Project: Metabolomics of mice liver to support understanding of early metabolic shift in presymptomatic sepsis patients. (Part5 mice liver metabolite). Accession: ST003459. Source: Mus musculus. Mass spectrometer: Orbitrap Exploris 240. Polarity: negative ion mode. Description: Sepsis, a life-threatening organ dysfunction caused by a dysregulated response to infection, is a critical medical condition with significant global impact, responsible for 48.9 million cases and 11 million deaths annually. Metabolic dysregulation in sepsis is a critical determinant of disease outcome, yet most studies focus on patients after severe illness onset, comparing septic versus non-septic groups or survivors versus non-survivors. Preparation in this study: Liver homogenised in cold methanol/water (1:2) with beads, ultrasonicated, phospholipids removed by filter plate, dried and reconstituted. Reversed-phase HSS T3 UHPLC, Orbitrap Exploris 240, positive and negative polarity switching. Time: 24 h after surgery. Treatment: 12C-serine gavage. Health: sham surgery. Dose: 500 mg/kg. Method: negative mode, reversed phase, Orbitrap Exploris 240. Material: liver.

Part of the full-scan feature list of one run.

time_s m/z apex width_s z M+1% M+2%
853 171.932 3.3e4 5 - - -
853 606.787 2.9e4 3 - - -
853 156.895 4.5e4 59 - - -
853 199.887 3.8e4 14 - - -
853 507.835 3.5e4 6 - - -
853 276.896 3.0e4 16 - - -
854 385.163 4.0e4 24 - - -
854 541.823 3.1e4 11 - - -
855 217.859 3.5e4 6 - - -
855 482.811 3.0e4 22 - - -
855 186.888 3.7e4 3 - - -
855 260.902 3.2e4 26 - - -
855 236.880 3.0e4 6 - - -
856 517.779 3.3e4 8 - - -
857 200.859 1.3e5 3 - - -
857 312.836 6.7e4 3 - - -
857 289.895 4.5e4 20 - - -
857 271.874 4.5e4 91 - - -
857 216.870 4.3e4 36 - - -
857 793.691 3.3e4 9 - - -
857 328.890 3.2e4 6 - - -
857 114.949 4.1e4 11 - - -
857 474.781 3.8e4 11 - - -
857 766.694 3.8e4 5 - - -
857 191.946 3.4e4 12 - - -
858 611.718 3.4e4 12 - - -
858 342.854 4.4e4 59 - - -
858 203.074 3.7e4 3 - - -
858 367.877 3.0e4 20 - - -
859 372.901 4.7e4 20 - - -
859 173.876 3.5e4 13 - - -
859 178.904 3.3e4 7 - - -
859 191.843 3.2e4 5 - - -
859 437.814 3.2e4 5 - - -
860 223.902 1.5e5 11 - - -
860 235.827 4.9e4 9 - - -
860 251.915 4.8e4 22 - - -
860 304.915 4.8e4 11 - - -
860 451.808 4.4e4 12 - - -
860 244.884 4.0e4 5 - - -
860 342.825 4.0e4 40 - - -
860 186.853 3.3e4 4 - - -
860 397.139 5.2e4 5 - - -
860 365.884 4.3e4 54 - - -
860 147.935 3.4e4 8 - - -
861 246.908 4.4e4 15 - - -
862 461.217 5.0e4 12 - - -
862 507.876 4.2e4 9 - - -
862 257.920 4.0e4 19 - - -
862 398.887 3.8e4 11 - - -
862 149.004 3.5e4 5 - - -
862 293.179 3.3e4 5 - - -
862 487.170 6.8e4 14 - - -
862 446.103 6.4e4 16 - - -
862 212.921 5.1e4 22 - - -
862 465.166 5.1e4 14 - - -
862 582.881 5.0e4 37 - - -
862 182.902 4.6e4 22 - - -
862 181.907 4.3e4 20 - - -
862 159.887 4.1e4 23 - - -
862 587.126 3.7e4 4 - - -
862 238.858 3.5e4 5 - - -
862 231.924 3.3e4 28 - - -
862 464.802 3.2e4 9 - - -
862 518.832 3.2e4 5 - - -
862 130.984 3.1e4 10 - - -
862 264.889 3.0e4 7 - - -
863 383.190 1.1e5 13 - - -
863 633.167 6.9e4 11 - - -
863 538.187 4.1e4 7 - - -
863 452.923 4.0e4 20 - - -
863 327.906 3.3e4 14 - - -
863 678.797 3.1e4 4 - - -
864 425.170 1.6e5 14 1 31 -
864 440.156 6.6e4 12 - - -
864 542.180 4.1e4 9 - - -
864 217.872 3.7e4 34 - - -
864 309.174 3.4e4 4 - - -
864 754.740 3.1e4 7 - - -
864 463.162 3.0e4 9 - - -
864 450.185 1.3e5 12 - - -
864 473.191 7.8e4 12 - - -
864 452.181 6.1e4 11 - - -
864 445.239 5.6e4 12 - - -
864 553.876 4.2e4 73 - - -
864 404.954 4.1e4 36 - - -
864 159.878 3.5e4 6 - - -
864 410.198 3.4e4 9 - - -
864 565.096 3.3e4 10 - - -
865 456.132 9.1e4 14 - - -
865 444.106 7.4e4 16 - - -
865 544.819 4.6e4 12 - - -
865 617.767 3.7e4 11 - - -
865 325.907 3.7e4 9 - - -
865 384.194 3.7e4 11 - - -
865 199.894 3.1e4 8 - - -
866 470.198 9.0e4 9 1 39 -
866 575.126 7.5e4 10 - - -
866 503.155 5.4e4 14 - - -
866 306.908 3.5e4 7 - - -
866 172.894 3.3e4 8 - - -
866 402.163 8.7e4 14 - - -
866 712.459 5.5e4 10 - - -
866 598.854 4.9e4 78 - - -
866 265.148 4.8e4 50 - - -
866 426.829 4.2e4 24 - - -
866 468.816 3.8e4 7 - - -
866 442.152 3.1e4 9 - - -
867 460.213 1.7e5 12 - - -
867 223.902 1.6e5 10 - - -
867 454.135 1.4e5 15 1 24 -
867 466.161 9.3e4 10 - - -
867 224.909 5.0e4 33 - - -
867 131.944 3.9e4 9 - - -
867 404.161 3.5e4 12 - - -
867 101.981 3.5e4 9 - - -
867 672.780 3.4e4 15 - - -
867 428.187 3.2e4 7 - - -
867 538.801 3.2e4 20 - - -
868 327.831 4.0e4 14 - - -
868 624.756 3.4e4 22 - - -
868 195.855 3.8e4 33 - - -
868 701.155 3.8e4 7 - - -
868 349.903 3.7e4 28 - - -
868 172.830 3.7e4 13 - - -
868 414.196 3.5e4 6 - - -
868 444.879 3.5e4 6 - - -
868 236.920 3.5e4 13 - - -
868 138.899 3.1e4 9 - - -
868 340.203 3.1e4 16 - - -
869 474.781 3.7e4 6 - - -
869 293.178 3.6e4 5 - - -
869 147.939 3.5e4 5 - - -
869 414.851 3.5e4 11 - - -
869 594.838 3.5e4 19 - - -
869 244.884 3.4e4 7 - - -
870 407.879 3.7e4 14 - - -
870 274.960 3.3e4 10 - - -
870 319.890 3.9e4 24 - - -
870 187.098 3.6e4 11 - - -
870 330.899 3.2e4 22 - - -
871 104.929 4.4e4 49 - - -
871 418.846 3.7e4 17 - - -
871 210.867 3.7e4 11 - - -
872 393.894 4.4e4 100 - - -
872 306.925 3.4e4 9 - - -
872 350.858 3.4e4 5 - - -
872 355.849 3.4e4 16 - - -
872 793.690 3.3e4 5 - - -
872 309.174 3.2e4 7 - - -
872 136.872 4.0e4 28 - - -
874 403.850 3.1e4 11 - - -
874 159.878 3.2e4 9 - - -
874 468.817 3.1e4 5 - - -
874 130.984 3.0e4 10 - - -
875 154.974 3.5e4 11 - - -
876 199.887 3.8e4 30 - - -
876 292.883 3.5e4 14 - - -
876 261.881 3.4e4 13 - - -
876 173.876 3.1e4 6 - - -
876 200.859 1.5e5 3 - - -
876 235.827 5.6e4 16 - - -
876 165.895 5.3e4 7 - - -
876 328.891 5.3e4 14 - - -
876 143.914 4.6e4 5 - - -
876 86.947 4.6e4 7 - - -
876 114.949 4.2e4 19 - - -
876 284.878 3.1e4 5 - - -
877 426.829 3.9e4 10 - - -
877 417.849 3.8e4 16 - - -
877 244.884 3.1e4 11 - - -
877 142.929 3.1e4 11 - - -
878 219.951 1.5e5 55 - - -
878 223.902 1.4e5 8 - - -
878 156.895 3.8e4 12 - - -
878 131.944 3.7e4 3 - - -
878 464.803 3.4e4 9 - - -
878 141.936 3.2e4 14 - - -
878 455.786 3.1e4 9 - - -
878 202.929 3.0e4 9 - - -
878 398.886 3.0e4 9 - - -
878 778.711 3.4e4 11 - - -
878 192.890 3.1e4 7 - - -
879 308.864 4.6e4 16 - - -
879 437.814 3.6e4 19 - - -
879 327.832 3.4e4 3 - - -
880 274.960 4.5e4 18 - - -
880 544.819 4.1e4 10 - - -
880 305.910 3.6e4 11 - - -
880 224.909 3.4e4 10 - - -
880 450.843 3.3e4 5 - - -
880 251.915 3.1e4 5 - - -
881 238.858 3.4e4 8 - - -
881 327.906 3.3e4 5 - - -
881 367.877 4.5e4 6 - - -
881 496.790 4.4e4 18 - - -
882 147.939 4.5e4 7 - - -
882 754.739 4.2e4 14 - - -
882 158.893 3.5e4 13 - - -
882 125.870 3.0e4 14 - - -
883 166.994 3.1e4 4 - - -
883 747.692 4.7e4 18 - - -
883 257.920 3.6e4 16 - - -
883 159.887 3.6e4 19 - - -
883 667.705 3.4e4 7 - - -
883 230.905 3.1e4 10 - - -
883 557.814 3.0e4 9 - - -
884 365.884 3.9e4 7 - - -
884 191.843 3.5e4 20 - - -
885 407.879 3.3e4 8 - - -
886 314.848 3.8e4 10 - - -
886 433.872 3.5e4 6 - - -
886 518.832 3.4e4 14 - - -
886 597.790 3.1e4 19 - - -
886 474.781 3.1e4 5 - - -
887 172.894 4.5e4 11 - - -
888 793.691 4.2e4 12 - - -
888 201.867 3.8e4 9 - - -
888 101.981 3.5e4 12 - - -
889 192.890 3.7e4 5 - - -
889 690.749 3.6e4 7 - - -
890 327.831 4.1e4 12 - - -
890 410.364 3.2e4 4 - - -
891 426.829 4.2e4 7 - - -
891 189.889 3.0e4 7 - - -
891 413.195 3.7e4 11 - - -
891 517.779 3.1e4 9 - - -
893 403.849 3.2e4 6 - - -
893 582.881 3.5e4 11 - - -
893 541.824 3.3e4 10 - - -
893 238.859 3.3e4 9 - - -
893 134.875 3.1e4 9 - - -
894 522.776 3.8e4 17 - - -
894 327.906 3.1e4 7 - - -
895 535.807 3.3e4 5 - - -
895 355.849 3.3e4 14 - - -
895 178.904 3.4e4 5 - - -
895 186.853 3.0e4 4 - - -
